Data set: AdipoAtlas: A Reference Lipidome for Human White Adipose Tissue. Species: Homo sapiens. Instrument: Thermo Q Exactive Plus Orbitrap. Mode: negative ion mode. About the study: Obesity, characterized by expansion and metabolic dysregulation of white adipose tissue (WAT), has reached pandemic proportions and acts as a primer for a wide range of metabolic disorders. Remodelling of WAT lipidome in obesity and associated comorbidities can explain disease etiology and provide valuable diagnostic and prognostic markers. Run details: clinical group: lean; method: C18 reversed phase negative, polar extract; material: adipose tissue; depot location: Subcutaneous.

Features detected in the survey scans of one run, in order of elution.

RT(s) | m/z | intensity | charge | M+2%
96 | 118.927 | 5.6e4 | - | -
97 | 117.919 | 3.9e4 | - | -
97 | 297.106 | 2.2e5 | 1 | -
97 | 187.873 | 1.1e5 | - | -
97 | 161.850 | 5.8e4 | - | -
97 | 197.808 | 4.2e4 | - | -
97 | 195.811 | 3.8e4 | - | -
98 | 163.941 | 5.6e4 | - | -
98 | 163.847 | 5.3e4 | - | -
98 | 199.899 | 7.6e4 | - | -
99 | 132.868 | 9.4e5 | - | -
99 | 207.931 | 4.9e5 | 1 | -
99 | 205.839 | 3.3e5 | - | -
99 | 197.902 | 2.4e5 | - | -
99 | 256.955 | 1.6e5 | - | -
99 | 239.949 | 1.2e5 | - | -
99 | 339.074 | 5.5e4 | - | -
99 | 243.160 | 5.0e4 | - | -
99 | 221.842 | 4.3e4 | - | -
100 | 235.926 | 6.4e5 | - | -
100 | 150.983 | 2.5e5 | - | -
100 | 228.960 | 7.0e4 | - | -
100 | 152.978 | 6.1e4 | - | -
100 | 375.843 | 4.0e4 | - | -
100 | 290.197 | 3.8e4 | - | -
101 | 123.902 | 1.2e5 | - | -
101 | 213.149 | 4.2e4 | - | -
103 | 236.078 | 6.5e4 | - | -
104 | 196.885 | 5.2e4 | - | -
104 | 223.902 | 3.7e4 | - | -
104 | 231.931 | 1.8e5 | - | -
104 | 193.087 | 9.7e4 | 1 | -
105 | 174.121 | 3.8e4 | - | -
106 | 253.144 | 9.7e4 | - | -
106 | 179.936 | 3.8e4 | - | -
107 | 283.191 | 3.6e4 | - | -
107 | 148.939 | 4.3e4 | - | -
108 | 209.834 | 1.0e5 | - | -
108 | 135.031 | 5.5e4 | - | -
110 | 163.897 | 9.4e4 | - | -
110 | 165.894 | 3.7e4 | - | -
110 | 355.195 | 5.5e4 | - | -
110 | 270.207 | 3.8e4 | - | -
111 | 353.179 | 6.4e4 | - | -
111 | 261.106 | 4.3e4 | - | -
114 | 295.155 | 3.8e4 | - | -
115 | 160.956 | 6.1e4 | - | -
115 | 288.936 | 5.9e4 | - | -
115 | 162.954 | 4.2e4 | - | -
115 | 136.891 | 3.7e4 | - | -
115 | 365.090 | 3.7e4 | - | -
116 | 293.087 | 8.7e4 | - | -
117 | 201.149 | 5.0e4 | - | -
118 | 167.836 | 8.0e4 | - | -
120 | 214.051 | 5.2e4 | - | -
121 | 236.105 | 2.7e5 | - | -
122 | 293.165 | 4.5e4 | - | -
123 | 201.113 | 5.3e4 | - | -
123 | 293.167 | 6.4e4 | - | -
123 | 176.962 | 6.1e4 | - | -
123 | 288.936 | 6.0e4 | - | -
125 | 143.107 | 4.2e4 | - | -
126 | 293.167 | 7.6e4 | - | -
127 | 207.139 | 4.6e4 | - | -
129 | 211.134 | 1.0e5 | - | -
129 | 267.160 | 6.1e4 | - | -
130 | 387.286 | 1.1e5 | 1 | -
130 | 497.138 | 9.9e4 | - | -
130 | 429.072 | 6.7e4 | - | -
130 | 377.137 | 6.5e4 | - | -
130 | 223.134 | 4.9e4 | - | -
130 | 293.183 | 4.8e4 | - | -
131 | 491.121 | 1.2e5 | - | -
131 | 383.071 | 5.8e4 | - | -
131 | 353.131 | 5.0e4 | - | -
131 | 295.179 | 4.4e4 | - | -
131 | 565.125 | 4.1e4 | - | -
131 | 587.359 | 8.2e4 | 1 | -
131 | 272.036 | 5.2e4 | - | -
131 | 612.320 | 4.1e4 | - | -
132 | 187.942 | 8.4e4 | - | -
132 | 559.108 | 6.1e4 | - | -
132 | 331.149 | 4.8e4 | - | -
132 | 221.154 | 6.0e5 | 1 | -
132 | 409.144 | 5.9e5 | 1 | -
132 | 429.150 | 3.0e5 | 1 | -
132 | 438.098 | 2.6e5 | 1 | -
132 | 381.150 | 2.1e5 | 1 | 18
132 | 220.146 | 1.8e5 | 1 | -
132 | 423.133 | 1.7e5 | - | -
132 | 461.088 | 1.1e5 | 1 | -
132 | 376.098 | 1.1e5 | - | -
132 | 209.154 | 7.2e4 | - | -
132 | 529.075 | 7.1e4 | - | -
132 | 640.270 | 6.6e4 | 1 | -
132 | 422.104 | 6.2e4 | - | -
132 | 609.340 | 6.1e4 | - | -
132 | 413.125 | 5.6e4 | - | -
132 | 337.183 | 5.5e4 | - | -
132 | 401.103 | 5.3e4 | - | -
132 | 393.072 | 4.7e4 | - | -
132 | 433.093 | 4.4e4 | - | -
133 | 236.105 | 8.8e5 | 1 | -
133 | 309.171 | 7.7e5 | 1 | -
133 | 428.069 | 3.1e5 | - | -
133 | 418.040 | 3.0e5 | 1 | 58
133 | 393.100 | 1.8e5 | 1 | 9
133 | 329.152 | 1.5e5 | - | -
133 | 351.134 | 1.4e5 | 1 | -
133 | 611.316 | 1.1e5 | - | -
133 | 430.066 | 1.0e5 | - | -
133 | 378.153 | 9.5e4 | 1 | -
133 | 391.074 | 5.7e4 | - | -
133 | 597.063 | 3.9e4 | - | -
133 | 187.134 | 1.9e5 | - | -
133 | 419.122 | 5.1e4 | - | -
134 | 196.142 | 4.3e4 | - | -
134 | 210.077 | 4.1e4 | - | -
138 | 377.158 | 5.3e4 | - | -
140 | 195.139 | 2.8e5 | - | -
140 | 307.116 | 1.0e5 | - | -
141 | 115.921 | 7.3e5 | - | -
141 | 395.243 | 2.0e5 | 1 | -
143 | 248.887 | 3.9e4 | - | -
144 | 201.149 | 4.8e4 | - | -
146 | 558.119 | 5.7e4 | 1 | -
146 | 538.061 | 4.7e4 | - | -
146 | 459.202 | 4.1e4 | 1 | -
147 | 548.090 | 5.7e4 | - | -
149 | 288.936 | 6.7e4 | - | -
149 | 215.165 | 5.9e4 | - | -
150 | 227.129 | 7.1e4 | - | -
151 | 194.082 | 2.0e5 | - | -
151 | 146.923 | 1.0e5 | - | -
151 | 304.909 | 5.3e4 | - | -
153 | 249.978 | 2.3e5 | - | -
154 | 241.946 | 4.1e4 | - | -
155 | 322.886 | 5.4e4 | - | -
155 | 365.888 | 3.6e4 | - | -
156 | 197.890 | 4.1e4 | - | -
157 | 249.149 | 6.1e4 | - | -
157 | 338.859 | 4.9e4 | - | -
157 | 320.886 | 2.2e5 | - | -
157 | 456.861 | 9.3e4 | - | -
157 | 332.860 | 3.7e4 | - | -
158 | 145.942 | 4.3e4 | - | -
159 | 388.874 | 1.1e5 | - | -
159 | 230.766 | 1.3e5 | - | -
159 | 477.967 | 8.8e4 | 1 | 72
159 | 416.045 | 5.0e4 | - | -
159 | 443.064 | 4.3e4 | - | -
160 | 288.936 | 7.2e4 | - | -
161 | 293.086 | 8.0e4 | - | -
162 | 310.857 | 5.6e4 | - | -
163 | 524.849 | 5.9e4 | - | -
164 | 267.196 | 1.8e5 | 1 | -
164 | 207.918 | 5.1e4 | - | -
165 | 313.238 | 5.6e4 | - | -
165 | 164.836 | 5.8e4 | - | -
166 | 311.223 | 6.0e4 | 1 | -
166 | 288.936 | 6.2e4 | - | -
167 | 311.186 | 7.8e4 | - | -
168 | 192.929 | 1.3e5 | - | -
168 | 194.924 | 5.5e4 | - | -
170 | 157.123 | 6.9e4 | - | -
171 | 286.051 | 1.4e5 | - | -
171 | 325.202 | 6.6e4 | - | -
171 | 329.991 | 4.0e4 | - | -
171 | 291.103 | 3.8e4 | - | -
171 | 327.993 | 5.6e4 | - | -
172 | 297.153 | 3.6e5 | - | -
172 | 160.842 | 1.7e5 | - | -
172 | 469.110 | 7.9e4 | - | -
172 | 265.157 | 3.7e4 | - | -
172 | 395.105 | 8.0e4 | - | -
173 | 350.125 | 1.6e5 | 1 | -
173 | 463.093 | 6.5e4 | - | -
173 | 187.861 | 5.2e4 | - | -
173 | 231.917 | 3.6e4 | - | -
174 | 333.135 | 6.8e5 | 1 | 4
174 | 401.122 | 1.5e5 | - | -
174 | 411.078 | 5.6e4 | - | -
174 | 266.147 | 3.8e4 | - | -
174 | 323.106 | 1.0e5 | - | -
174 | 385.097 | 3.7e4 | - | -
174 | 325.103 | 3.7e4 | - | -
175 | 531.080 | 4.7e4 | - | -
175 | 479.065 | 4.5e4 | - | -
175 | 553.285 | 3.7e4 | - | -
175 | 162.839 | 1.6e5 | - | -
175 | 298.156 | 6.5e4 | - | -
175 | 268.147 | 3.6e4 | - | -
176 | 437.254 | 2.5e5 | 1 | -
176 | 229.920 | 4.8e4 | - | -
177 | 365.140 | 3.7e4 | - | -
179 | 234.761 | 1.1e5 | - | -
179 | 547.041 | 3.9e4 | - | -
180 | 236.759 | 4.1e4 | - | -
183 | 171.139 | 1.3e5 | - | -
183 | 232.764 | 1.5e5 | - | -
